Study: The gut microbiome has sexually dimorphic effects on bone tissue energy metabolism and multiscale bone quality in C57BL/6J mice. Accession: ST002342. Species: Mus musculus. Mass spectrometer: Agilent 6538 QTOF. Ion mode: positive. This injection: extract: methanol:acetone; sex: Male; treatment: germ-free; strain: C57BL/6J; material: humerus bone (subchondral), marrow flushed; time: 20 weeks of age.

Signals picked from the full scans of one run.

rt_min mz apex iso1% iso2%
2.19 566.880 9.7e3 - -
2.21 451.212 3.1e4 - -
2.21 905.510 2.4e4 51 -
2.21 362.924 1.4e4 - -
2.21 498.891 1.2e4 - -
2.21 104.990 1.1e4 - -
2.23 889.538 5.6e5 48 13
2.23 456.264 2.6e5 47 -
2.23 884.587 5.2e4 49 -
2.23 453.786 1.7e4 65 -
2.23 216.918 1.2e4 - -
2.28 305.154 1.3e6 13 2
2.28 103.092 1.2e4 - -
2.28 176.150 1.2e4 - -
2.30 175.150 9.3e4 - -
2.30 214.197 3.0e4 - -
2.30 137.106 3.0e4 - -
2.30 172.130 2.1e4 - -
2.30 138.122 2.0e4 - -
2.30 991.605 1.3e4 - -
2.30 529.294 1.1e4 - -
2.30 148.131 9.2e3 - -
2.30 345.145 8.7e3 - -
2.32 156.135 1.4e5 - -
2.32 134.113 1.1e5 - -
2.32 116.106 8.8e4 - -
2.32 148.110 1.9e4 - -
2.32 511.830 9.6e3 - -
2.35 192.155 1.9e6 10 1
2.35 174.143 9.6e5 - -
2.35 116.102 8.7e4 - -
2.35 284.179 1.7e4 - -
2.35 114.088 1.5e4 - -
2.35 226.152 1.1e4 - -
2.37 977.594 5.6e4 54 19
2.37 118.120 4.6e4 - -
2.37 372.252 3.9e4 - -
2.37 947.577 3.8e4 60 -
2.37 495.231 2.4e4 - -
2.39 102.088 2.0e5 - -
2.39 485.282 6.5e4 49 -
2.39 262.196 2.9e4 - -
2.39 212.140 1.4e4 - -
2.39 344.222 1.4e4 - -
2.39 157.140 1.3e4 - -
2.39 130.120 1.3e4 - -
2.41 478.275 3.2e5 56 -
2.41 933.562 2.2e5 47 15
2.41 226.948 7.9e4 - -
2.41 475.799 4.3e4 59 -
2.41 928.607 2.3e4 61 -
2.41 272.178 2.2e4 - -
2.41 351.180 2.1e4 - -
2.41 489.813 1.1e4 - -
2.41 251.198 1.1e4 - -
2.41 207.175 9.5e3 - -
2.41 957.645 8.2e3 - -
2.44 120.101 9.6e4 - -
2.44 158.959 2.6e4 - -
2.44 949.537 2.4e4 49 -
2.44 192.121 2.2e4 - -
2.46 327.197 2.2e4 - -
2.46 551.305 1.1e4 - -
2.48 349.176 8.2e5 - -
2.48 350.184 1.2e5 - -
2.48 539.262 1.4e4 - -
2.48 447.894 1.1e4 - -
2.50 365.153 3.7e4 - -
2.53 123.088 6.1e5 - -
2.53 103.952 1.6e5 - -
2.53 105.951 7.2e4 - -
2.55 107.965 4.8e4 - -
2.55 108.077 4.7e4 - -
2.55 243.936 3.6e4 - -
2.55 529.814 1.5e4 - -
2.57 507.300 4.7e4 58 -
2.57 515.282 1.3e4 - -
2.60 104.104 2.7e6 5 -
2.60 522.300 9.7e4 51 -
2.60 416.278 2.4e4 - -
2.60 504.820 1.6e4 - -
2.60 158.149 1.2e4 - -
2.62 500.290 2.1e5 53 -
2.62 394.206 1.0e5 18 -
2.62 497.812 6.4e4 46 -
2.62 972.632 1.2e4 - -
2.64 508.280 7.0e4 53 -
2.64 993.567 2.9e4 55 -
2.64 509.276 2.1e4 - -
2.64 505.797 1.1e4 - -
2.64 212.997 7.8e3 - -
2.66 234.976 1.3e4 - -
2.66 251.198 1.1e4 - -
2.66 207.175 9.9e3 - -
2.66 476.292 9.0e3 - -
2.69 393.206 5.5e5 - -
2.69 388.249 4.7e4 22 -
2.69 410.177 3.7e4 - -
2.69 371.219 2.5e4 - -
2.69 242.922 9.3e3 - -
2.71 409.178 2.4e5 17 9
2.71 316.206 2.4e4 - -
2.71 202.987 2.4e4 - -
2.71 294.221 1.7e4 - -
2.73 181.007 5.3e4 - -
2.73 176.035 1.5e4 - -
2.73 132.075 1.1e4 - -
2.73 217.097 7.9e3 - -
2.75 313.048 1.0e4 - -
2.78 529.310 2.9e4 - -
2.78 537.801 1.4e4 - -
2.78 526.833 1.3e4 - -
2.78 196.982 1.2e4 - -
2.80 548.842 7.1e3 - -
2.82 137.041 8.8e4 - -
2.82 530.287 8.7e4 56 -
2.82 519.823 4.0e4 62 -
2.82 159.025 2.2e4 - -
2.82 453.164 2.1e4 - -
2.82 523.302 1.8e4 - -
2.82 527.815 1.7e4 70 -
2.82 1021.617 1.5e4 56 -
2.82 415.250 1.3e4 - -
2.82 166.128 1.2e4 - -
2.82 291.062 1.2e4 - -
2.82 583.285 1.2e4 - -
2.82 380.008 9.7e3 - -
2.82 123.939 8.5e3 - -
2.85 138.101 1.1e5 10 21
2.85 432.274 4.7e4 22 -
2.85 538.277 2.7e4 63 -
2.85 1037.586 1.8e4 57 -
2.85 949.537 1.1e4 - -
2.85 162.109 1.1e4 - -
2.85 486.264 1.0e4 - -
2.87 124.082 8.9e5 9 -
2.87 541.833 1.5e4 70 -
2.89 266.068 2.5e4 - -
2.89 312.021 1.3e4 - -
2.89 358.176 7.1e3 - -
2.91 205.063 4.8e5 7 -
2.91 437.227 4.4e5 21 4
2.91 453.201 3.3e5 20 10
2.91 319.132 4.7e4 15 -
2.91 460.307 2.4e4 - -
2.91 152.115 1.4e4 - -
2.91 221.035 1.3e4 - -
2.91 335.108 8.6e3 - -
2.91 438.187 8.0e3 - -
2.94 291.139 8.9e4 - -
2.96 134.093 1.5e4 - -
3.00 551.322 1.8e4 - -
3.03 227.048 1.3e5 8 -
3.03 559.312 1.8e4 66 -
3.03 194.161 7.2e3 - -
3.05 552.302 6.7e4 53 -
3.05 544.313 5.6e4 62 -
3.05 560.292 2.1e4 58 -
3.05 541.841 1.9e4 - -
3.05 993.567 1.0e4 - -
3.05 549.828 9.1e3 - -
3.05 627.308 8.0e3 - -
3.05 172.130 7.8e3 - -
3.07 379.134 2.2e4 - -
3.09 363.155 9.5e4 - -
3.09 476.299 2.6e4 - -
3.09 379.127 2.0e4 - -
3.09 244.072 1.6e4 - -
3.12 481.253 3.6e5 23 4
3.12 504.328 2.4e4 - -
3.12 364.164 1.4e4 - -
3.12 114.088 7.2e3 - -
3.14 497.230 2.8e5 22 11
3.21 573.332 1.0e4 77 -
3.21 176.035 7.2e3 - -
3.23 581.321 1.3e4 - -
3.23 523.302 1.0e4 - -
3.23 251.198 8.6e3 - -
3.23 1037.588 7.4e3 - -
3.25 138.097 7.7e4 - -
3.25 531.288 7.9e3 - -
3.28 574.315 3.9e4 31 -
3.28 582.302 1.7e4 62 -
3.28 156.100 1.4e4 - -
3.28 567.327 8.4e3 - -
3.30 407.182 8.1e4 18 -
3.30 423.154 2.5e4 - -
3.32 295.033 2.3e4 - -
3.34 542.254 5.0e4 54 -
3.34 363.016 2.1e4 - -
3.34 243.019 1.6e4 - -
3.34 221.035 9.6e3 - -
3.34 550.318 7.0e3 - -
3.37 525.285 2.4e5 - -
3.37 541.259 2.2e5 - -
3.37 526.282 6.1e4 23 -
3.39 548.353 2.3e4 - -
3.39 431.002 7.8e3 - -
3.41 544.816 2.8e4 38 -
3.46 120.101 5.0e4 - -
